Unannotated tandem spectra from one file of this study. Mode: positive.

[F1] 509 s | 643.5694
mz 57.0702 intens 8, mz 71.0857 intens 11, mz 79.0539 intens 10, mz 81.0700 intens 19, mz 93.0698 intens 12, mz 95.0855 intens 13, mz 95.8549 intens 8, mz 97.1012 intens 10, mz 99.8827 intens 9, mz 107.0851 intens 13, mz 121.1014 intens 12, mz 133.0861 intens 10, mz 140.9885 intens 10, mz 285.7645 intens 10, mz 303.2679 intens 11, mz 336.2745 intens 11, mz 400.2338 intens 11, mz 494.9528 intens 11, mz 546.7019 intens 10, mz 643.5629 intens 100.

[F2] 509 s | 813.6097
mz 59.0609 intens 2, mz 75.9573 intens 1, mz 114.0137 intens 1, mz 184.0735 intens 100, mz 185.0769 intens 29, mz 186.0779 intens 19, mz 187.0798 intens 2, mz 269.2509 intens 1, mz 341.3047 intens 5, mz 345.0786 intens 1, mz 444.4219 intens 1, mz 445.0536 intens 1, mz 629.5486 intens 7, mz 791.9246 intens 2.

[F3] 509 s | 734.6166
mz 86.0964 intens 2, mz 184.0735 intens 100, mz 185.0771 intens 11, mz 186.0779 intens 7.

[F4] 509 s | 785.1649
mz 86.0966 intens 2, mz 184.0735 intens 100, mz 185.0771 intens 5.

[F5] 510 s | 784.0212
mz 86.0965 intens 3, mz 184.0735 intens 100.

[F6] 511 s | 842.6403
mz 116.1502 intens 3, mz 184.0734 intens 100, mz 374.9890 intens 4, mz 488.1664 intens 4, mz 545.7121 intens 4, mz 634.0993 intens 3, mz 638.7683 intens 4, mz 657.5692 intens 19, mz 784.5818 intens 7.

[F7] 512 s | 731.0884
mz 86.0965 intens 2, mz 184.0735 intens 100.

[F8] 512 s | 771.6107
mz 86.0966 intens 1, mz 184.0735 intens 100, mz 185.0772 intens 6, mz 630.5428 intens 1, mz 631.4963 intens 1.

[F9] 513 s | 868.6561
mz 184.0735 intens 100, mz 271.7485 intens 4, mz 427.9182 intens 5, mz 438.8796 intens 5, mz 546.4205 intens 4, mz 546.5079 intens 5, mz 726.1042 intens 5, mz 810.5946 intens 8.

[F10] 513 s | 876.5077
mz 71.9621 intens 6, mz 86.0965 intens 18, mz 113.0183 intens 8, mz 146.9820 intens 42, mz 440.4594 intens 10, mz 450.3798 intens 9, mz 498.5323 intens 8, mz 551.5023 intens 14, mz 573.4873 intens 46, mz 644.2271 intens 10, mz 697.4724 intens 52, mz 756.5514 intens 100.

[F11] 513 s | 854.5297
mz 86.0967 intens 19, mz 146.9821 intens 70, mz 184.0739 intens 13, mz 289.0088 intens 14, mz 313.3265 intens 14, mz 469.7851 intens 13, mz 566.8461 intens 13, mz 573.4869 intens 70, mz 697.4728 intens 62, mz 703.2646 intens 14, mz 756.5483 intens 100, mz 810.1453 intens 20.

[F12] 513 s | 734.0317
mz 86.0965 intens 2, mz 184.0734 intens 100, mz 185.0769 intens 1.

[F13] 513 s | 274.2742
mz 262.0359 intens 1, mz 274.2742 intens 100.

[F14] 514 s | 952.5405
mz 85.9461 intens 17, mz 86.0965 intens 26, mz 579.6937 intens 24, mz 633.1489 intens 23, mz 649.5142 intens 100, mz 773.5018 intens 78, mz 832.5797 intens 90, mz 950.1588 intens 23.

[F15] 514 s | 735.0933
mz 86.0965 intens 2, mz 184.0735 intens 100, mz 185.0770 intens 4.

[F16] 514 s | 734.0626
mz 86.0965 intens 2, mz 184.0735 intens 100.

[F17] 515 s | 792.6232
mz 59.0491 intens 1, mz 72.0241 intens 1, mz 81.0700 intens 2, mz 95.0853 intens 1, mz 97.1017 intens 1, mz 109.1015 intens 2, mz 141.8638 intens 1, mz 183.8147 intens 1, mz 184.0735 intens 100, mz 502.3461 intens 1, mz 605.5474 intens 3, mz 606.5519 intens 7, mz 607.5569 intens 34, mz 608.5649 intens 1, mz 614.3041 intens 1, mz 651.5301 intens 6, mz 704.2727 intens 1, mz 734.5627 intens 8.

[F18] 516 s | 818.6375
mz 84.8785 intens 1, mz 184.0734 intens 100, mz 185.9657 intens 1, mz 235.1254 intens 1, mz 677.5464 intens 1, mz 760.5867 intens 10.

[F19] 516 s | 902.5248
mz 86.0966 intens 8, mz 146.9819 intens 42, mz 202.7829 intens 7, mz 301.9134 intens 6, mz 577.5179 intens 12, mz 599.5001 intens 53, mz 627.4309 intens 7, mz 629.9978 intens 8, mz 723.4913 intens 48, mz 782.5662 intens 100, mz 897.0239 intens 8.

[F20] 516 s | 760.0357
mz 86.0965 intens 2, mz 184.0734 intens 100.

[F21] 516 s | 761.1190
mz 86.0965 intens 2, mz 184.0734 intens 100, mz 185.0768 intens 5.

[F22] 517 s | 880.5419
mz 86.0964 intens 11, mz 93.0826 intens 7, mz 145.9937 intens 8, mz 146.9817 intens 58, mz 168.9003 intens 9, mz 184.0733 intens 12, mz 279.0894 intens 8, mz 546.5020 intens 11, mz 599.5024 intens 81, mz 723.4892 intens 55, mz 782.5737 intens 100, mz 851.3678 intens 9.

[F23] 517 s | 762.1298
mz 86.0966 intens 2, mz 184.0735 intens 100, mz 185.0771 intens 16, mz 186.0779 intens 2.

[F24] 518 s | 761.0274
mz 86.0965 intens 2, mz 184.0735 intens 100, mz 185.0770 intens 3.

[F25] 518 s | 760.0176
mz 86.0964 intens 1, mz 184.0735 intens 100.

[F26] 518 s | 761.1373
mz 86.0965 intens 2, mz 184.0734 intens 100, mz 185.0769 intens 5.

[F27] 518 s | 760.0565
mz 86.0964 intens 2, mz 184.0733 intens 100.

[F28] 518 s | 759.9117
mz 86.0965 intens 2, mz 184.0735 intens 100.

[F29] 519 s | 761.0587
mz 86.0965 intens 2, mz 184.0734 intens 100, mz 185.0769 intens 6.

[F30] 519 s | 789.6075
mz 57.0703 intens 2, mz 67.0545 intens 1, mz 69.0701 intens 1, mz 71.0858 intens 2, mz 81.0699 intens 3, mz 83.0856 intens 3, mz 85.1012 intens 2, mz 88.0395 intens 2, mz 95.0855 intens 4, mz 97.1014 intens 3, mz 109.1014 intens 3, mz 111.1169 intens 2, mz 121.1015 intens 1, mz 123.1170 intens 2, mz 135.1169 intens 2, mz 184.0735 intens 20, mz 185.0772 intens 7, mz 186.0782 intens 5, mz 247.2415 intens 1, mz 265.2528 intens 5, mz 267.2682 intens 3, mz 339.2901 intens 2, mz 341.3053 intens 2, mz 352.2842 intens 3, mz 605.5508 intens 100.

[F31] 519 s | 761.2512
mz 86.0965 intens 3, mz 184.0735 intens 100, mz 185.0770 intens 6.

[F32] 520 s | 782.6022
mz 71.0732 intens 1, mz 83.0857 intens 1, mz 86.0965 intens 33, mz 146.9819 intens 100, mz 184.0735 intens 28, mz 265.2530 intens 1, mz 441.2368 intens 3, mz 467.2570 intens 2, mz 577.5194 intens 30, mz 599.5017 intens 91, mz 600.5074 intens 3, mz 723.4940 intens 48.

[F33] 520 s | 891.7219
mz 71.0858 intens 3, mz 83.0854 intens 3, mz 95.0858 intens 4, mz 97.1015 intens 3, mz 109.1012 intens 4, mz 123.1172 intens 2, mz 166.0074 intens 2, mz 181.0582 intens 2, mz 184.0735 intens 100, mz 267.2675 intens 2, mz 325.2638 intens 2, mz 631.4612 intens 3, mz 631.5661 intens 85, mz 632.5673 intens 10, mz 687.2458 intens 3, mz 760.5786 intens 16.

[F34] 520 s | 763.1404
mz 86.0964 intens 2, mz 184.0734 intens 100, mz 185.0769 intens 27, mz 186.0777 intens 13.

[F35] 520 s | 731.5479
mz 86.0965 intens 2, mz 184.0736 intens 100, mz 590.5214 intens 5.

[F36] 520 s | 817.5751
mz 95.0855 intens 4, mz 184.0728 intens 5, mz 215.8284 intens 4, mz 339.2929 intens 3, mz 353.2836 intens 4, mz 366.6547 intens 3, mz 631.5695 intens 6, mz 632.5708 intens 100.

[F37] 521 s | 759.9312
mz 86.0965 intens 2, mz 184.0734 intens 100.

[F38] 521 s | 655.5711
mz 57.0702 intens 22, mz 70.0764 intens 17, mz 71.0855 intens 20, mz 95.0854 intens 19, mz 131.9731 intens 15, mz 262.9971 intens 14, mz 453.2497 intens 16, mz 655.5652 intens 100.

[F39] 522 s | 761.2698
mz 86.0965 intens 2, mz 184.0735 intens 100, mz 185.0770 intens 7.

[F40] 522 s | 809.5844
mz 86.0965 intens 6, mz 146.9819 intens 10, mz 184.0735 intens 100, mz 604.5365 intens 2, mz 625.5192 intens 1, mz 626.5220 intens 10, mz 750.5147 intens 6, mz 809.5861 intens 5.

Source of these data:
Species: Homo sapiens
Mass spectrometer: Thermo Q Exactive Orbitrap
Run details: extract: butanol-methanol 1:1; genotype: THEM6 knockout 2 (CRISPR); material: prostate cancer cells; strain: 22Rv1; chromatography: Reversed phase; Acquity CSH C18 (100 x 2.1mm, 1.7um); condition: 22rv1_T6_KO2
Data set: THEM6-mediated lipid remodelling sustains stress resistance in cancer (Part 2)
